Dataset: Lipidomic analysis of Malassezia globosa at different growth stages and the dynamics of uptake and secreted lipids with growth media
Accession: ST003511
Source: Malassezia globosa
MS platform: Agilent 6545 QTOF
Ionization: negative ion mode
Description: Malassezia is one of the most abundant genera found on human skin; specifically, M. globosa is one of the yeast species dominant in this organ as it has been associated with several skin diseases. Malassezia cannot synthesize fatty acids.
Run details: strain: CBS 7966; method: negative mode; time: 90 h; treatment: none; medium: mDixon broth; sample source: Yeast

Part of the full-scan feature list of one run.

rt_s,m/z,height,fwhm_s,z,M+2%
678,231.014,1.3e3,7,-,-
678,102.005,8.5e2,3,-,-
679,161.005,8.4e2,2,-,-
680,132.013,1.6e3,3,-,-
680,293.180,1.1e3,19,-,-
680,337.207,9.4e2,4,-,-
680,274.021,9.3e2,4,-,-
680,116.928,8.4e2,7,-,-
680,532.319,8.8e2,5,-,-
680,443.350,8.7e2,5,-,-
681,714.570,9.8e2,6,1,-
681,186.957,8.7e2,8,-,-
682,221.023,1.1e3,9,-,-
683,128.999,1.3e3,12,-,-
683,185.011,8.4e2,3,-,-
683,220.027,8.8e2,28,-,-
684,218.032,1.8e3,4,-,-
684,335.014,1.0e3,5,-,-
684,177.002,1.1e3,5,-,-
684,746.615,9.2e2,11,-,-
684,102.005,8.8e2,3,-,-
687,247.024,1.4e3,20,-,-
687,473.311,8.6e2,8,-,-
688,143.901,1.5e3,12,-,-
688,176.020,8.8e2,7,-,-
688,189.022,9.3e2,13,-,-
688,217.035,8.6e2,11,-,-
688,139.007,8.3e2,3,-,-
689,190.020,1.5e3,7,-,-
689,177.017,8.6e2,7,-,-
689,201.056,8.6e2,9,-,-
691,192.015,8.8e2,10,-,-
692,116.928,9.9e2,3,-,-
692,128.999,1.3e3,12,-,-
693,805.986,1.0e3,7,-,-
693,276.021,9.4e2,2,-,-
694,156.014,1.6e3,6,-,-
694,119.025,9.5e2,7,-,-
694,221.024,8.8e2,3,-,-
695,173.028,8.3e2,5,-,-
695,529.323,9.2e2,25,-,-
695,145.016,8.6e2,5,-,-
695,200.024,8.3e2,8,-,-
696,443.351,8.4e2,17,-,-
696,218.929,1.4e3,3,-,-
696,160.009,8.7e2,5,-,-
697,233.029,9.8e2,8,-,-
698,255.233,1.1e3,3,-,-
698,217.014,9.4e2,3,-,-
698,114.936,9.6e2,2,-,-
698,245.029,9.6e2,10,-,-
699,177.017,1.0e3,3,-,-
700,206.015,1.2e3,11,-,-
700,915.602,1.0e3,5,-,-
700,219.049,9.7e2,2,-,-
700,231.012,9.5e2,7,-,-
700,217.035,8.5e2,7,-,-
701,544.352,1.4e3,5,-,-
701,218.014,1.1e3,2,-,-
702,159.022,1.1e3,7,-,-
702,573.362,1.1e3,4,-,-
702,721.504,1.1e3,4,1,-
703,116.025,1.3e3,3,-,-
703,697.523,9.8e2,4,-,-
704,231.015,9.9e2,3,-,-
704,112.007,1.5e3,8,-,-
704,615.502,1.3e3,4,-,-
704,501.325,8.6e2,5,-,-
705,701.539,1.1e3,5,-,-
705,107.025,9.7e2,13,-,-
705,472.315,8.7e2,8,-,-
705,174.828,1.0e3,3,-,-
706,132.923,1.2e3,17,-,-
707,337.206,9.6e2,8,-,-
707,656.534,1.2e3,5,-,-
708,109.041,8.4e2,5,-,-
708,245.029,1.0e3,9,-,-
709,231.011,9.5e2,4,-,-
710,731.624,1.5e3,8,1,-
710,746.612,1.6e3,11,1,-
710,206.014,1.1e3,2,-,-
710,221.026,1.3e3,2,-,-
710,517.322,1.2e3,6,-,-
710,969.007,8.7e2,6,-,-
711,182.988,1.4e3,4,-,-
711,217.034,8.6e2,7,-,-
712,843.613,1.1e3,6,-,-
712,191.018,1.0e3,3,-,-
712,176.020,8.6e2,10,-,-
713,553.486,1.6e3,5,-,-
713,265.148,9.5e2,9,-,-
713,189.021,9.5e2,7,-,-
713,175.874,1.2e3,2,-,-
714,161.005,9.7e2,3,-,-
714,160.012,9.7e2,5,-,-
714,219.050,9.0e2,5,-,-
714,934.211,1.0e3,4,1,-
715,930.213,9.6e2,6,-,-
715,116.929,9.0e2,12,-,-
715,886.223,1.6e3,7,-,-
715,933.211,1.5e3,5,-,-
716,960.222,1.0e3,8,-,-
716,156.013,1.1e3,2,-,-
716,887.221,1.3e3,7,-,-
717,503.323,1.0e3,20,-,-
717,884.222,1.2e3,6,-,-
718,160.008,9.5e2,4,-,-
718,670.545,9.8e2,5,-,-
720,230.014,1.2e3,6,-,-
720,339.328,9.5e2,5,-,-
720,560.331,9.1e2,20,-,-
720,201.055,8.7e2,9,-,-
722,250.021,8.4e2,6,-,-
723,654.521,1.1e3,6,-,-
723,176.020,1.0e3,7,-,-
723,417.323,1.4e3,14,-,-
723,119.025,1.3e3,5,-,-
723,262.039,1.0e3,3,-,-
724,558.333,1.3e3,25,-,-
724,104.021,1.2e3,5,-,-
724,160.011,9.1e2,5,-,-
724,158.028,8.4e2,3,-,-
724,532.321,1.1e3,4,-,-
725,699.522,9.9e2,2,-,-
725,513.329,1.3e3,12,-,-
725,460.315,9.8e2,14,-,-
725,219.049,9.2e2,11,-,-
725,139.007,1.2e3,4,-,-
726,653.517,1.7e3,7,-,-
726,655.532,1.4e3,5,1,-
726,206.015,1.1e3,10,-,-
726,251.018,8.3e2,2,-,-
727,337.207,9.8e2,4,-,-
727,239.061,9.4e2,4,-,-
727,246.065,8.8e2,9,-,-
727,313.080,1.0e3,4,-,-
727,159.022,8.7e2,7,-,-
727,104.998,1.4e3,4,-,-
727,230.016,9.5e2,3,-,-
727,245.029,9.1e2,6,-,-
728,125.899,1.3e3,2,-,-
728,165.041,1.2e3,4,-,-
728,642.520,8.6e2,4,-,-
728,123.902,1.6e3,4,-,-
728,102.006,9.1e2,4,-,-
728,223.028,8.3e2,7,-,-
728,1019.225,1.1e3,3,1,63
729,641.517,1.7e3,4,-,-
729,326.189,9.4e2,3,-,-
729,207.011,1.3e3,10,-,-
730,104.021,9.2e2,4,-,-
731,173.011,1.2e3,4,-,-
731,172.830,1.3e3,2,-,-
732,262.021,8.4e2,2,-,-
732,553.486,1.3e3,5,-,-
732,159.022,1.3e3,2,-,-
732,529.322,1.0e3,11,-,-
732,415.323,8.5e2,21,-,-
732,173.028,8.4e2,9,-,-
733,136.863,1.1e3,2,-,-
733,221.024,1.0e3,1,-,-
733,265.149,9.5e2,2,-,-
733,461.311,1.5e3,29,-,-
735,161.005,1.5e3,5,-,-
735,185.010,8.8e2,3,-,-
737,192.015,9.3e2,6,-,-
737,168.836,1.2e3,5,-,-
738,172.830,1.0e3,5,-,-
738,203.033,9.0e2,8,-,-
739,109.041,8.5e2,4,-,-
739,159.022,1.1e3,10,-,-
739,275.018,9.5e2,2,-,-
740,221.023,8.6e2,5,-,-
740,177.017,8.6e2,3,-,-
740,489.313,1.6e3,16,-,-
741,653.517,1.0e3,6,1,-
741,489.318,1.7e3,5,-,-
742,128.999,1.6e3,6,-,-
742,235.023,1.5e3,3,-,-
742,116.928,1.1e3,2,-,-
742,842.194,9.2e2,5,-,-
742,189.023,8.6e2,4,-,-
743,136.862,1.1e3,5,-,-
743,134.894,8.7e2,33,-,-
743,200.060,9.0e2,1,-,-
743,116.026,8.8e2,8,-,-
743,104.021,8.8e2,9,-,-
744,983.992,9.7e2,29,-,-
744,284.269,8.4e2,5,-,-
744,104.001,1.0e3,9,-,-
744,176.020,1.0e3,6,-,-
744,245.030,9.1e2,6,-,-
746,234.026,1.5e3,6,-,-
747,129.003,8.4e2,2,-,-
748,220.027,1.2e3,4,-,-
748,148.008,1.1e3,4,-,-
748,177.016,1.1e3,4,-,-
749,247.025,1.4e3,12,-,-
749,103.002,1.8e3,9,-,-
749,217.035,9.2e2,8,-,-
